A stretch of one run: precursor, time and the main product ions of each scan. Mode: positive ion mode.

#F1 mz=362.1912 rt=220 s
strong (>30%): 362.192
medium (5-30%): 133.085 159.067 163.033 177.114 189.046 193.038 194.995 196.092 207.057 231.016 233.073 240.106 245.032 251.083 263.045 277.092 284.879 295.103 321.125 337.171 359.182 359.685 360.188 360.685

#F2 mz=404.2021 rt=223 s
strong (>30%): 404.200
medium (5-30%): 188.916 189.045 233.071 347.160 349.186 393.204 401.190 401.697 402.190

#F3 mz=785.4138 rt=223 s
strong (>30%): 785.416
weak (<5%): 785.326

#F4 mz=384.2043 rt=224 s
strong (>30%): 384.206
medium (5-30%): 89.062 177.115 381.695

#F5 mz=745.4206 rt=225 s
strong (>30%): 745.420
weak (<5%): 644.012 742.380 743.404

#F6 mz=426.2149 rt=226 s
strong (>30%): 426.215
medium (5-30%): 401.199 423.208 423.706
weak (<5%): 133.088 305.159 347.168 391.191 392.198 393.212 424.210

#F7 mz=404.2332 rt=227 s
strong (>30%): 89.059 133.086 177.111 189.047 218.097 233.068 249.115 277.095 381.197 381.697
medium (5-30%): 196.084 207.053 240.107 251.083 271.127 321.123 331.173

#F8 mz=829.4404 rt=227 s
strong (>30%): 829.440
weak (<5%): 829.340

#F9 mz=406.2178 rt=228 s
strong (>30%): 406.219
medium (5-30%): 89.060 133.085 403.207 403.711
weak (<5%): 144.073 161.066 174.074 177.112 196.086

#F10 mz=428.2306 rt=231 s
strong (>30%): 428.231
medium (5-30%): 89.061 218.100 425.225 426.217
weak (<5%): 133.085 166.089 177.112 189.048 196.979 277.103 403.205 403.706 425.727 426.725

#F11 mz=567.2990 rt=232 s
strong (>30%): 567.298
medium (5-30%): 89.058 111.042 133.087 155.072 564.294 564.784 565.295
weak (<5%): 177.114 233.070 393.218 470.238 503.243 565.782

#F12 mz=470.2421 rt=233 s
strong (>30%): 470.240
medium (5-30%): 467.234 467.735
weak (<5%): 263.038 271.124 331.170 393.203 435.213 437.238 468.234

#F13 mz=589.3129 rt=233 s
strong (>30%): 586.303 589.312
medium (5-30%): 586.805 587.308
weak (<5%): 89.059 133.085 133.974 177.113 199.094 217.108 219.087 233.070 261.135 305.158 349.186 393.202 419.232 437.240 481.262 525.291 564.289 564.789 565.284 587.806

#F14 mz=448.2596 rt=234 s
strong (>30%): 133.086 333.080 445.206 446.207
medium (5-30%): 89.059 144.076 177.112 189.045 207.055 233.069 240.112 251.085 315.156 334.085 341.241

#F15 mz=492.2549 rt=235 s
strong (>30%): 492.255
medium (5-30%): 489.744
weak (<5%): 89.058 133.086 304.132 341.132 435.224 446.237 489.246 490.250

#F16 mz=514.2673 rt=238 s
strong (>30%): 514.267
medium (5-30%): 511.256
weak (<5%): 89.058 133.085 299.108 349.179 437.241 479.251 481.249 507.283 511.757 512.266

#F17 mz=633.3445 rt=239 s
strong (>30%): 633.337
medium (5-30%): 89.059 133.085 177.112 630.330 630.830
weak (<5%): 87.047 95.052 101.060 111.042 113.059 122.066 137.059 153.057 155.070 166.090 195.122 199.094 221.136 239.152 243.122 261.128 283.172 287.146 349.183 437.233 481.259 622.019 631.335 631.835

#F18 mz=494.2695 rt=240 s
strong (>30%): 494.269
medium (5-30%): 491.262 492.256
weak (<5%): 133.086 163.027 491.762 492.751

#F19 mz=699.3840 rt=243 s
strong (>30%): 699.378
medium (5-30%): 133.086 696.368 696.871 697.371
weak (<5%): 87.044 89.060 155.068 177.112 217.104 243.123 261.130 287.146 305.163 349.182 393.208 437.236 481.253 525.288 569.316 644.015 697.871

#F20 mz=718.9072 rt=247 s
strong (>30%): 89.060 133.086 177.113 393.210 481.262 525.291
medium (5-30%): 87.045 111.045 113.059 134.088 153.052 155.074 166.092 175.095 195.121 199.096 217.107 221.139 225.111 243.121 261.129 283.177 287.147 305.157 327.207 331.173 349.183 415.249 437.236 438.241 482.269 507.288 526.293 569.315 613.339 657.368

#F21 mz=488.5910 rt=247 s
strong (>30%): 437.235 481.253 486.590 486.914 488.588
medium (5-30%): 89.059 133.084 163.028 177.111 217.106 233.072 251.077 261.127 277.090 305.154 321.121 349.185 393.212 394.208

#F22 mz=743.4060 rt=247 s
strong (>30%): 743.404
medium (5-30%): 89.060 133.086 740.395 740.895 741.401
weak (<5%): 87.043 111.044 144.076 155.071 177.112 217.102 261.131 305.156 349.186 375.199 393.207 437.234 481.262 525.287 526.298 569.314 613.338 718.891 741.899

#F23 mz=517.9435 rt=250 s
strong (>30%): 515.935 516.270 517.941
medium (5-30%): 89.058 133.085 251.081 261.128 277.098 278.098 305.156 393.211 409.169 437.240 463.258 481.262 501.264
weak (<5%): 177.114 189.044 217.107 321.124 349.185 391.196 394.214 438.237 482.254 514.260

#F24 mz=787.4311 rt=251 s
strong (>30%): 787.430
medium (5-30%): 133.086 784.423 784.922 785.426
weak (<5%): 89.060 113.061 131.067 137.059 155.072 173.075 177.111 178.116 261.135 287.149 305.158 331.178 349.184 375.199 393.213 437.237 481.262 525.286 526.282 569.307 613.337 657.378 679.357 776.439 785.918

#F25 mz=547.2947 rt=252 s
strong (>30%): 545.284 545.621 547.293
medium (5-30%): 89.060 133.085 305.156 393.211 437.238 481.263 525.283
weak (<5%): 145.019 173.079 189.044 221.142 233.068 251.079 261.129 277.098 349.184 419.228 482.262 483.272 530.952

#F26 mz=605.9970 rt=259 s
strong (>30%): 603.985 605.992
medium (5-30%): 89.060 133.086 305.156 349.186 393.212 437.236 481.261 525.288 604.320
weak (<5%): 87.046 166.093 177.113 199.097 243.126 259.086 261.133 277.096 306.158 394.216 463.252 482.263 523.269 536.273 567.293 569.307

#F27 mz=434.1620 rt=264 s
strong (>30%): 171.042 176.052 185.057 222.047 231.052 236.062 238.060 245.067 282.086 296.102
medium (5-30%): 153.030 157.026 158.041 162.036 167.046 171.013 172.039 173.011 180.018 185.029 187.026 194.033 196.031 201.041 208.034 210.045 215.039 217.036 218.062 224.045 229.055 233.050 247.065 252.076 261.081 268.071

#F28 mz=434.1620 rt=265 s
strong (>30%): 171.042 176.052 185.057 222.047 231.052 236.063 238.060 245.068 296.102
medium (5-30%): 153.030 157.026 158.040 162.037 167.046 171.013 172.039 173.011 180.018 185.029 187.026 194.033 196.031 201.041 208.035 210.045 217.036 218.062 224.045 229.055 232.077 233.050 247.065 252.076 261.080 268.071 282.086

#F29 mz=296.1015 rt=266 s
strong (>30%): 115.039 157.049
medium (5-30%): 111.005 120.007 125.018 129.018 133.050 134.006 134.022 139.003 140.986 143.010 148.021 156.999 157.026 158.052 158.996 162.036 169.017 171.013 171.041 173.011 180.018 185.029 185.057 187.026 211.058
weak (<5%): 101.997 116.012 124.998 144.008 166.002 176.052 215.023 225.073 271.079

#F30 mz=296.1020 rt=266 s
strong (>30%): 115.039 157.050
medium (5-30%): 111.006 120.008 125.018 129.018 133.050 134.005 134.023 139.003 140.986 143.010 148.021 157.026 158.052 158.997 162.036 171.013 171.042 180.017 185.030 185.056 211.058 225.073 271.079
weak (<5%): 101.996 116.012 124.999 150.036 153.013 166.966 169.017 173.011 187.027 197.013 215.023

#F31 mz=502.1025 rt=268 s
strong (>30%): 131.049 153.019 195.029 359.008
medium (5-30%): 124.051 137.059 147.044 149.023 160.991 161.061 162.068 163.075 167.034 177.055 180.077 229.050 241.049 251.072 257.046 271.095 283.098 303.051 311.060 313.003 322.989 331.011 340.997 341.065 369.067 377.018 379.116 387.077 419.115 433.092 437.123 438.127

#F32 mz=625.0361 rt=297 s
strong (>30%): 622.029
medium (5-30%): 540.007 623.032
weak (<5%): 477.991 558.017

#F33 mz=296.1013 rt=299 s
strong (>30%): 157.050
medium (5-30%): 105.018 111.007 115.040 133.048 136.061 139.003 157.010 158.052 173.995 211.059 225.070 271.080
weak (<5%): 129.017 179.031

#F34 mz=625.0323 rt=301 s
strong (>30%): 622.029
medium (5-30%): 540.006 623.031
weak (<5%): 477.989 558.017

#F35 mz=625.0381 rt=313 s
strong (>30%): 622.029
medium (5-30%): 477.990 540.006 623.031
weak (<5%): 475.994 558.017

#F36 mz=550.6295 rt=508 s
strong (>30%): 550.629
medium (5-30%): 223.064 281.052 299.063 355.070
weak (<5%): 224.068 225.042 267.011 285.007 298.346 311.291 356.078

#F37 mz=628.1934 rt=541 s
strong (>30%): 223.064 355.070 356.070
medium (5-30%): 73.047 167.056 224.065 225.045 226.043 267.000 269.003 281.052 283.048 285.011 287.001 297.084 299.060 300.067 341.020 357.070 359.029 360.032 371.104 429.093
weak (<5%): 149.045 207.036 227.041 267.994 284.051 301.064 302.055 342.027 358.072 372.101 373.078 445.118 625.340

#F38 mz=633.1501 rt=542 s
strong (>30%): 633.150
medium (5-30%): 357.067
weak (<5%): 223.061 224.064 225.063 226.049 227.032 266.999 268.996 281.050 283.052 283.263 285.012 287.011 288.010 299.064 300.063 301.057 311.296 343.010 355.068 356.072 358.074 359.013 359.065 361.029 431.089 631.381

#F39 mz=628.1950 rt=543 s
strong (>30%): 223.061 285.010 299.063 355.071 356.073
medium (5-30%): 73.046 149.048 167.054 207.028 224.062 225.044 266.996 268.002 281.049 282.062 283.056 283.261 286.009 287.004 297.081 299.113 300.063 341.017 343.015 357.066 358.062 359.029 360.030 371.100 372.104 373.094 446.123 625.029

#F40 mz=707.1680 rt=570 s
strong (>30%): 707.169
medium (5-30%): 357.071
weak (<5%): 167.054 184.891 207.032 223.064 268.995 281.048 283.048 285.014 286.006 287.009 297.085 299.065 300.068 301.059 341.022 355.066 356.071 358.067 359.030 360.032 361.035 372.094 373.102 429.084 431.089 704.619 705.627

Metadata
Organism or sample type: Acinonyx jubatus
Mass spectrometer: maXis
Sample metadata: material: denamarin
Study: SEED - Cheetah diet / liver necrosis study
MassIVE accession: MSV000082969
